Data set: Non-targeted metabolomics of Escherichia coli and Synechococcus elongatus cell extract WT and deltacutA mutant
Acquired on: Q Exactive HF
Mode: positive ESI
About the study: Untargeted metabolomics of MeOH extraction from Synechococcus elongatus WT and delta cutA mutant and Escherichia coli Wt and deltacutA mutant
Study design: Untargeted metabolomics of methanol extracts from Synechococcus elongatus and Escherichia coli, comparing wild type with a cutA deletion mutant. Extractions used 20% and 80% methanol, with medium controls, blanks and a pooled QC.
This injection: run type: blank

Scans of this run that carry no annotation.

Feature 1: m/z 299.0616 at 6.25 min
299.0615 100
283.0300 15
285.0277 9
281.0506 7
73.0472 5

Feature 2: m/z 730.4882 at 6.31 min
183.1622 100
74.0970 92
185.1592 18
147.1857 14
292.2291 5
303.3268 3

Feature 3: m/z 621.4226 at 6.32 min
74.0970 100
183.1624 58
185.1593 12
147.1860 11
216.7602 8
216.7870 7

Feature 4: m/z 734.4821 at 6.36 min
74.0970 100
185.1590 60
183.1617 55
147.1853 16
600.1886 7
663.0482 7
70.0497 7
92.8761 6

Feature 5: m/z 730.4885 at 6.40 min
74.0970 100
183.1623 85
185.1597 20
147.1856 14
218.7580 6
292.2274 4

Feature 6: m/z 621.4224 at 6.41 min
74.0970 100
183.1624 57
185.1594 14
147.1857 7

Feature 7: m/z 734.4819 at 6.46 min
74.0970 100
185.1590 56
183.1620 47
147.1854 10
627.7356 6
51.9968 5

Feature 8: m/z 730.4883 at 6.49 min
74.0970 100
183.1622 89
185.1593 17
147.1855 13
292.2278 4
403.2903 4

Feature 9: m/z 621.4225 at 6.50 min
74.0970 100
183.1623 51
185.1592 13
147.1857 8
216.7856 7
216.7595 5

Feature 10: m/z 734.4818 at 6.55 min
74.0970 100
185.1593 40
183.1626 38
147.1861 15
453.1519 7

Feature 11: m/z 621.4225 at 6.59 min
74.0970 100
183.1623 53
185.1594 14
147.1852 9

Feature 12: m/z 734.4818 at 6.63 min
74.0970 100
183.1620 56
185.1588 45
303.3288 15
147.1858 11
447.7939 8
393.0035 6
163.0262 6
268.1919 6

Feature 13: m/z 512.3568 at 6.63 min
74.0970 100
183.1618 19
147.1855 11
476.7744 7
430.8267 7
185.1571 7
224.1680 7
321.0556 7
198.8025 6
97.1129 6

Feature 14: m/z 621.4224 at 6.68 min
74.0970 100
183.1621 54
185.1596 14
147.1853 10

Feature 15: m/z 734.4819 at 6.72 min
74.0970 100
183.1622 48
185.1592 47
147.1855 11
303.3169 8
529.6989 6
224.2847 6
454.7731 5

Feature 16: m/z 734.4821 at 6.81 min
74.0970 100
183.1623 54
185.1593 44
147.1852 15
217.2743 11
303.3306 10
105.9325 5
283.8480 5
398.9742 5

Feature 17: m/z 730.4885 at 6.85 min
74.0970 100
183.1623 99
216.7665 17
185.1592 16
147.1855 14
303.3264 6
292.2273 5
294.2285 4
403.2912 3

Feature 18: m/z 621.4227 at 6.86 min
74.0970 100
183.1624 55
216.7701 15
185.1592 14
147.1853 13
303.3409 3

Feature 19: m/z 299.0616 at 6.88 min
299.0614 100
283.0313 15
285.0268 9
53.0295 7
215.7508 7

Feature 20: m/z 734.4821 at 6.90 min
74.0970 100
185.1590 53
183.1626 49
147.1859 15
303.3506 11
303.3109 11
69.8788 6
462.4551 5

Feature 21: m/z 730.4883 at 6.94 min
74.0970 100
183.1624 96
147.1854 17
185.1588 16
292.2264 5
303.3249 4

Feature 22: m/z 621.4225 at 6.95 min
74.0970 100
183.1624 57
185.1593 16
216.7778 11
147.1854 11
303.3276 4

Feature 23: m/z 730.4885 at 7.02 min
74.0970 100
183.1622 85
185.1593 20
147.1855 16
218.1487 8
292.2275 6
303.3232 4

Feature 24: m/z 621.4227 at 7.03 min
74.0970 100
183.1623 53
185.1592 13
216.7652 12
147.1858 9
303.3421 4

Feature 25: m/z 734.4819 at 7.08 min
74.0970 100
183.1620 51
185.1591 50
147.1864 15
471.0949 7
732.7480 6
458.2270 6
608.3678 6
303.3451 6
119.9547 5

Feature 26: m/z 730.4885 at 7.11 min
74.0970 100
183.1622 87
185.1596 20
147.1855 15
292.2294 5
303.3336 5

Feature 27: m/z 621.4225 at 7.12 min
74.0970 100
183.1623 57
185.1594 16
147.1856 10
218.1547 6
218.1796 4

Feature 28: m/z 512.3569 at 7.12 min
74.0970 100
183.1621 26
185.1591 12
147.1850 9
211.0592 6
224.1575 6
429.1329 5
199.1819 5

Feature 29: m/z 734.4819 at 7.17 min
74.0970 100
185.1591 54
183.1616 53
147.1852 17
224.0956 10
663.4926 7
224.0744 6
600.9788 5
100.0482 5

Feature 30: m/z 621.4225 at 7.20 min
74.0970 100
183.1623 50
185.1589 12
147.1855 11
216.7546 8
216.7814 5
303.3256 5

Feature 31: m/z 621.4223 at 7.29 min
74.0970 100
183.1621 49
185.1592 10
147.1860 9

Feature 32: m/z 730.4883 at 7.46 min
74.0970 100
183.1623 95
185.1591 19
147.1856 12
303.3354 6
292.2279 4

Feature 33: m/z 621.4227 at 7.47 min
74.0970 100
183.1623 56
185.1588 14
147.1854 10
216.7556 8
216.7816 6
303.3228 4

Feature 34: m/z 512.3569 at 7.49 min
74.0970 100
183.1626 36
224.1535 11
147.1860 9
185.1590 8
78.8795 6
401.1982 6

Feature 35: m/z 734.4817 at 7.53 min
74.0969 100
185.1592 60
183.1624 53
303.3211 14
147.1853 8
566.1062 6
673.1470 6
86.0637 6
75.0722 5

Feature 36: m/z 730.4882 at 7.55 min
74.0970 100
183.1622 89
185.1593 20
147.1856 14
303.3388 4
292.2280 4
294.2240 3

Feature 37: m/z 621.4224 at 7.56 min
74.0970 100
183.1622 55
185.1591 14
216.7657 13
147.1855 10
303.3153 4

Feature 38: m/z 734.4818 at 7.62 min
74.0970 100
183.1621 52
185.1593 46
147.1852 14
303.3217 13
356.0737 5
86.8740 5
588.5413 5
407.4478 5
711.3582 5
51.0157 5
324.0937 5

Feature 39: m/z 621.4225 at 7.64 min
74.0970 100
183.1624 43
185.1587 11
147.1853 9

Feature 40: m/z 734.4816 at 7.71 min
74.0969 100
183.1627 58
185.1593 54
147.1854 13
303.3133 9
414.9493 7
240.3029 7
95.0056 6
320.1228 6
102.9968 6

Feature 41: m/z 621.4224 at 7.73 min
74.0970 100
183.1622 47
185.1592 12
147.1850 10
216.7523 6
216.7786 5
303.3303 4

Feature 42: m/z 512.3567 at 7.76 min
74.0970 100
217.2738 34
183.1620 26
303.3313 11
185.1593 9
147.1861 7
312.7518 6
429.3496 6
305.2527 5
73.9578 5
86.8864 5

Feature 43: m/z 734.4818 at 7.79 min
74.0969 100
185.1587 53
183.1620 49
147.1857 20
303.3369 11
407.2911 7
180.9561 7
262.2394 6
439.2294 6
434.2554 6
267.8107 6
102.9763 6
116.8857 6
149.8795 6

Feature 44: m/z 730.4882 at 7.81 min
74.0970 100
183.1623 92
185.1592 19
147.1852 13
292.2288 4
403.2905 3

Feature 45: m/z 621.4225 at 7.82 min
74.0970 100
183.1623 50
185.1593 11
147.1856 10

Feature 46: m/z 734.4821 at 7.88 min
74.0970 100
185.1588 47
183.1622 44
147.1855 16
224.1640 7
512.6025 6
208.0330 6
157.0924 6
176.8521 6
530.7695 6
322.6634 5
223.9272 5
412.1692 5
73.0579 5

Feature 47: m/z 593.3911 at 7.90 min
74.0970 100
183.1621 60
147.1856 14
185.1590 14
91.0578 6
517.2354 5
285.0106 5
332.0929 4

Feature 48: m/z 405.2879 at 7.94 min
74.0970 100
185.1594 11
217.2710 10
303.3132 7
199.0055 4
164.9567 4
197.9353 3

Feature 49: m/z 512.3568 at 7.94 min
74.0970 100
183.1622 32
224.1555 10
147.1851 10
185.1593 7
214.9496 7
70.9165 6
73.9633 6
166.0789 6
464.4181 6

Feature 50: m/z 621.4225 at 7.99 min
74.0970 100
183.1623 52
185.1594 12
216.7573 10
147.1852 8
303.3261 4
216.7823 3

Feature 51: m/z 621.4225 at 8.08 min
74.0970 100
183.1622 54
185.1595 14
216.7710 12
147.1853 9

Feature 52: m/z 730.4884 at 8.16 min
74.0970 100
183.1622 96
185.1590 20
147.1859 14
292.2285 7
303.3184 5
403.2915 4
401.2914 3

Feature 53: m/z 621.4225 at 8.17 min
74.0970 100
183.1622 56
185.1595 13
147.1854 11
303.3261 5

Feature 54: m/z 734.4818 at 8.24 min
74.0970 100
185.1592 59
183.1622 55
147.1855 11
184.1641 7
405.6988 7
439.9342 5

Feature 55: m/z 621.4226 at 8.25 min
74.0970 100
183.1623 59
185.1592 14
147.1861 10

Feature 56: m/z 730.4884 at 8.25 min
74.0970 100
183.1624 90
185.1591 15
147.1857 14
292.2280 5
224.1789 3

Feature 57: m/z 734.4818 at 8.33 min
74.0970 100
183.1624 57
185.1593 47
216.7568 37
147.1857 13
303.3161 12
529.6083 6
85.8723 6
377.9099 5
271.7350 5
370.4526 5
146.0199 5
203.1073 5
54.9388 4

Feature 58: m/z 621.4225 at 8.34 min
74.0970 100
183.1622 51
216.7702 12
185.1591 11
147.1856 11

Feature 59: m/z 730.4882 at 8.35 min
74.0970 100
183.1623 89
185.1592 16
147.1858 15
292.2287 6
303.3430 4

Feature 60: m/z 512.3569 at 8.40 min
74.0970 100
183.1620 29
185.1602 12
147.1861 7
393.3469 6
450.1723 6
160.8041 5
383.7582 5
128.1070 5
87.8923 5

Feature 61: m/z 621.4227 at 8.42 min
74.0970 100
183.1623 60
216.7656 15
185.1594 13
147.1854 10
303.3307 5

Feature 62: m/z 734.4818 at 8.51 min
74.0970 100
183.1624 57
185.1595 45
147.1861 11
224.1505 8
275.8507 5
184.1663 5
51.9894 5

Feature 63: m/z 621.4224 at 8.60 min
74.0970 100
183.1622 53
185.1589 14
147.1852 8
303.3194 4

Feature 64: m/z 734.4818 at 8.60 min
74.0970 100
185.1594 48
183.1626 42
216.8286 27
147.1858 20
216.8032 15
303.3201 10
96.9742 6
294.2243 6

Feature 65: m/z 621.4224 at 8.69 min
74.0970 100
183.1621 58
185.1595 14
147.1854 11
216.7607 9

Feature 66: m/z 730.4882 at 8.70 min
74.0970 100
183.1622 88
185.1589 15
216.7641 15
147.1857 13
292.2275 6
403.2891 4
303.3399 4

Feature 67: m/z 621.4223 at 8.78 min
74.0970 100
183.1621 55
185.1591 13
147.1857 8
217.2772 4

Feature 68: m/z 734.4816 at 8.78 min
74.0970 100
183.1622 64
185.1588 55
303.3254 18
147.1856 11
405.4929 7
206.2556 6
87.9513 5

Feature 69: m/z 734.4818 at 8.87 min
74.0970 100
183.1625 58
185.1590 41
147.1860 16
303.3120 8
303.3438 7
542.1398 6
126.0618 6
317.2524 5
628.7816 5
75.0235 5
124.8876 5

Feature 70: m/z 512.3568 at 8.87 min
74.0970 100
183.1622 20
185.1598 12
224.1628 10
147.1854 7
222.9617 7
83.9951 6
221.8691 6
285.8154 6

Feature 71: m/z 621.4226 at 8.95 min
74.0970 100
183.1621 56
185.1591 15
147.1858 11

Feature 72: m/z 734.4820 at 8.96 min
74.0970 100
183.1619 71
185.1594 52
218.0120 29
147.1851 13
168.8622 7
418.9212 6
535.5855 6
238.1032 6

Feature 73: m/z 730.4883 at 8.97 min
74.0970 100
183.1623 88
185.1594 16
147.1853 13
292.2274 5
401.2953 4

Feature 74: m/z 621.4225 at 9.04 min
74.0970 100
183.1623 58
185.1591 14
147.1854 10
216.7769 7
216.7504 6
303.3360 4

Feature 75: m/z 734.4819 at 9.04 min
74.0970 100
183.1625 57
185.1589 51
147.1854 21
243.9372 6
109.0110 5
185.7732 5
94.8548 5

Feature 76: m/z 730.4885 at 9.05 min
74.0970 100
183.1623 87
185.1590 17
147.1856 12
218.0201 7
292.2275 5
401.2904 4

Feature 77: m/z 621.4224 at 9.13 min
74.0970 100
183.1623 55
185.1593 13
147.1856 7

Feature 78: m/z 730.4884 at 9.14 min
74.0970 100
183.1623 90
147.1855 14
185.1594 14
292.2298 4

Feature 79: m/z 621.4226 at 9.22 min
74.0970 100
183.1622 56
185.1596 12
147.1854 10
216.7763 7
216.7496 6
303.3315 3

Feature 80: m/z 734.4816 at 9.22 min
74.0970 100
183.1621 52
185.1590 51
224.1548 9
147.1857 8
53.0168 5
124.9355 5
265.7525 5

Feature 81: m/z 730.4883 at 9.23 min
74.0970 100
183.1623 85
185.1589 14
147.1852 11
292.2287 4

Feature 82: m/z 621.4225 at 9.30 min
74.0970 100
183.1623 62
185.1594 17
147.1855 10
216.7763 8
216.7496 5

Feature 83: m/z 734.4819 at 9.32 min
74.0970 100
183.1624 67
185.1592 50
147.1862 10
358.8552 7
184.1649 7
98.9846 7
438.5293 7

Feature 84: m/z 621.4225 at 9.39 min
74.0970 100
183.1622 55
185.1591 15
147.1854 10
218.1582 7

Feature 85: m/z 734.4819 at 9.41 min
74.0970 100
183.1621 58
185.1595 46
147.1852 14
416.8038 7
294.2241 7
274.1395 6
88.9952 6

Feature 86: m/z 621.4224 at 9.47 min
74.0970 100
183.1622 60
185.1591 16
147.1855 10

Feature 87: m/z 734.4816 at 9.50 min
74.0970 100
183.1623 58
185.1590 53
147.1850 14
186.1616 7
492.4894 6
67.0256 6
136.1098 5
70.9865 5

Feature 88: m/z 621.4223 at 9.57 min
74.0970 100
183.1624 50
185.1597 12
147.1855 11
223.0179 4

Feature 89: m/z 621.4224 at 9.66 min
74.0970 100
183.1623 46
147.1858 12
185.1591 12

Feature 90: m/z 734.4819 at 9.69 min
74.0970 100
183.1624 51
185.1594 39
147.1855 14
303.3192 6
693.8984 5

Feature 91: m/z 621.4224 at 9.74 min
74.0970 100
183.1623 53
185.1594 13
147.1854 8
216.7559 5
216.7814 5
